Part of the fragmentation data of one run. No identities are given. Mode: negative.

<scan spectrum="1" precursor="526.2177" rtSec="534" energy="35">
<productMz>509.006 503.428 497.585 495.753 481.056 479.895 465.105 458.027 436.271</productMz>
<y>39 100 35 42 18 70 29 15 25</y>
</scan>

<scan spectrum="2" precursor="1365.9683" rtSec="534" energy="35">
<productMz>1343.381 1295.237 1248.354 1206.423 1205.570 1005.972</productMz>
<y>7 9 11 11 100 32</y>
</scan>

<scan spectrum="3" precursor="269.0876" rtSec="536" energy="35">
<productMz>250.872 226.986 226.072 225.157 223.093 202.035 201.047 197.126 185.166 183.113 181.964 181.062 163.074 158.980 156.899 150.984 149.052 107.059</productMz>
<y>9 8 12 63 100 3 17 3 3 11 3 19 2 2 4 21 17 2</y>
</scan>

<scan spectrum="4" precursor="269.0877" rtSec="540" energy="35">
<productMz>250.986 228.039 227.238 226.219 225.134 224.184 223.020 201.230 197.068 182.865 165.913 159.069 151.049 149.035 121.136</productMz>
<y>16 5 7 4 79 6 100 11 8 8 2 7 10 18 2</y>
</scan>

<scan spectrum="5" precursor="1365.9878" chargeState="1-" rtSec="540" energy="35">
<productMz>1205.848 1106.108</productMz>
<y>100 19</y>
</scan>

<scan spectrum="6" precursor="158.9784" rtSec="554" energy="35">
<productMz>131.020 114.866</productMz>
<y>6 100</y>
</scan>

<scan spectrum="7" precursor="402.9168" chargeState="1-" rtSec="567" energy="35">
<productMz>289.994 288.950 274.072 273.108</productMz>
<y>39 100 2 3</y>
</scan>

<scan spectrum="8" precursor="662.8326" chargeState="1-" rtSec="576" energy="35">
<productMz>548.821 532.803 434.918 418.991 402.953 304.909 289.083</productMz>
<y>100 11 4 14 3 3 3</y>
</scan>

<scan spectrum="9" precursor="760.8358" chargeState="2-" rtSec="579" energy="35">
<productMz>646.706 532.864 516.826 418.994 402.921 288.970</productMz>
<y>100 20 12 4 6 2</y>
</scan>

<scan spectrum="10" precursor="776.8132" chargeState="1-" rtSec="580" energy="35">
<productMz>662.763 646.810 548.850 532.822 418.890</productMz>
<y>100 4 13 16 4</y>
</scan>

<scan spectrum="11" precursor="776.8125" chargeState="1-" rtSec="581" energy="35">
<productMz>662.737 646.805 548.812 532.879 418.918</productMz>
<y>100 4 12 16 5</y>
</scan>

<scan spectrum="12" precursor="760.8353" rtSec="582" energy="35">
<productMz>646.718 532.828 516.799 418.964 402.938</productMz>
<y>100 22 12 3 6</y>
</scan>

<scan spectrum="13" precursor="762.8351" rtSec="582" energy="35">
<productMz>648.739 647.907 646.696 534.762 533.788 532.786 518.807 517.815 516.840 418.956 404.873 403.916 403.007 289.056</productMz>
<y>100 98 49 21 17 20 14 8 7 6 5 3 5 3</y>
</scan>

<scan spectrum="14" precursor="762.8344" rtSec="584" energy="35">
<productMz>648.726 647.733 646.726 534.845 533.838 532.832 518.896 517.800 516.820 418.827 405.001 404.152 402.860</productMz>
<y>100 47 36 13 10 17 11 5 6 5 3 2 4</y>
</scan>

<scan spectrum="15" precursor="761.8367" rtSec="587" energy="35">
<productMz>647.850 646.897 631.811 533.904 532.736 517.933 516.788 418.969 403.954 402.983 289.026</productMz>
<y>100 86 3 21 20 16 6 3 6 5 2</y>
</scan>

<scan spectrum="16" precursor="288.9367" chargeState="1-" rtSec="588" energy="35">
<productMz>244.997 174.948 159.033 130.883</productMz>
<y>27 100 9 3</y>
</scan>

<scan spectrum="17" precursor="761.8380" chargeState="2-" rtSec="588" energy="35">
<productMz>647.697 646.670 533.859 532.853 517.921 516.904 418.836 404.012 402.852</productMz>
<y>100 48 14 17 13 6 3 4 4</y>
</scan>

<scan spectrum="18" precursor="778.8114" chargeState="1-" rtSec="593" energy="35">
<productMz>664.706 663.926 662.779 648.843 550.823 549.720 548.697 534.856 533.991 532.866 420.955 418.914</productMz>
<y>100 34 49 5 7 3 12 17 6 7 3 6</y>
</scan>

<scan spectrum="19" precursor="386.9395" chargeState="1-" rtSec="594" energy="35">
<productMz>341.066 273.028</productMz>
<y>2 100</y>
</scan>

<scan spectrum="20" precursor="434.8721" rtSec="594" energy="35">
<productMz>304.949</productMz>
<y>100</y>
</scan>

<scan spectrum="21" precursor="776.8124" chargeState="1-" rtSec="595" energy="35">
<productMz>663.790 662.656 647.663 549.808 548.795 533.829 532.831 418.879</productMz>
<y>100 46 7 7 12 14 7 6</y>
</scan>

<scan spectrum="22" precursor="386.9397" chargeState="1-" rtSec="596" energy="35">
<productMz>272.965</productMz>
<y>100</y>
</scan>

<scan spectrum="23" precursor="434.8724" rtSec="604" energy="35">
<productMz>305.026</productMz>
<y>100</y>
</scan>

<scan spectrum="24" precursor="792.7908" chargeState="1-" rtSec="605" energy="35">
<productMz>678.700 662.829 564.817 548.859 532.876 434.816</productMz>
<y>100 10 6 16 3 3</y>
</scan>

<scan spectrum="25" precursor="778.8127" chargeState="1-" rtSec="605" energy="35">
<productMz>664.729 663.960 662.730 648.709 550.842 549.864 548.781 534.897 533.895 532.776 420.842 419.823 418.896 404.953</productMz>
<y>100 79 54 8 7 5 18 17 9 9 3 2 6 2</y>
</scan>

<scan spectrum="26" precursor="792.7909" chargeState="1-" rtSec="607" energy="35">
<productMz>678.671 662.833 564.760 548.807 532.899 434.835 418.964</productMz>
<y>100 10 7 14 4 3 3</y>
</scan>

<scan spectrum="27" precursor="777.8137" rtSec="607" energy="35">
<productMz>663.751 662.712 647.785 646.956 549.818 548.792 533.822 532.810 419.996 418.887</productMz>
<y>100 75 4 2 8 13 13 11 3 4</y>
</scan>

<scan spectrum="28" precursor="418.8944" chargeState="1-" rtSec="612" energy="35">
<productMz>305.937 304.996 290.022 288.969</productMz>
<y>24 100 17 16</y>
</scan>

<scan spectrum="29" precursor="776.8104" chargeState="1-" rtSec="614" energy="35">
<productMz>730.682 662.707 646.739 630.663 548.839 532.836 418.923</productMz>
<y>4 100 4 4 12 16 4</y>
</scan>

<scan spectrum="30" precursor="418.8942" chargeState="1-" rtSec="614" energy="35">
<productMz>305.937 304.949 290.039 289.000 274.007</productMz>
<y>28 100 21 14 3</y>
</scan>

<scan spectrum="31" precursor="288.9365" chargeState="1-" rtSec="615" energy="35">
<productMz>245.981 244.921 175.995 174.945 160.057 158.978 131.058</productMz>
<y>7 22 9 100 2 7 2</y>
</scan>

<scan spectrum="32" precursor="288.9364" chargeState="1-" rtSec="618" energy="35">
<productMz>245.996 244.952 175.957 174.910 160.069 159.006</productMz>
<y>10 20 17 100 3 6</y>
</scan>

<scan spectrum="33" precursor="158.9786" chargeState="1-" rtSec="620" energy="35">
<productMz>131.021 114.903</productMz>
<y>7 100</y>
</scan>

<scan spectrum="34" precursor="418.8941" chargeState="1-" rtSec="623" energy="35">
<productMz>305.011 288.977 272.952</productMz>
<y>100 27 9</y>
</scan>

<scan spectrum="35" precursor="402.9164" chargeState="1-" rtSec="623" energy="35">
<productMz>288.993 272.957</productMz>
<y>100 5</y>
</scan>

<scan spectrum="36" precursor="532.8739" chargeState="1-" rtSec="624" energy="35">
<productMz>514.727 489.148 487.075 486.305 469.151 418.757 403.072 386.985 305.101 288.998 174.974</productMz>
<y>3 3 5 3 3 100 9 2 3 10 2</y>
</scan>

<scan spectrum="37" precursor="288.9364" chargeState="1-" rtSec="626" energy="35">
<productMz>244.906 175.018 159.035 130.971</productMz>
<y>26 100 8 2</y>
</scan>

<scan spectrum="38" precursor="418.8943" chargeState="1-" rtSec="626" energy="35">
<productMz>373.219 304.982 289.031 272.966</productMz>
<y>3 100 26 12</y>
</scan>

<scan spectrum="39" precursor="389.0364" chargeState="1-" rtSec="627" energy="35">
<productMz>370.935 345.056 342.929 305.027 275.031 273.932 272.985 259.140 174.980 159.080 146.995 130.874</productMz>
<y>2 3 18 3 71 3 14 8 100 5 2 7</y>
</scan>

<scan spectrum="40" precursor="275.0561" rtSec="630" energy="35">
<productMz>247.035 230.859 229.048 227.070 225.030 212.022 183.023 173.960 161.004 159.930 158.936 155.906 145.094</productMz>
<y>30 30 100 17 13 6 3 8 33 5 29 29 25</y>
</scan>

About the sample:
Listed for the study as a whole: Petroselinum crispum, blank sample
Mass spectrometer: LTQ-FT (Thermo Fisher Scientific)
Sample: tissue: shoot; organism: Petroselinum crispum; treatment: greenhouse grown, 34S labeled; cultivar: Paramount
Project: LC-MS analysis of parsley
Repository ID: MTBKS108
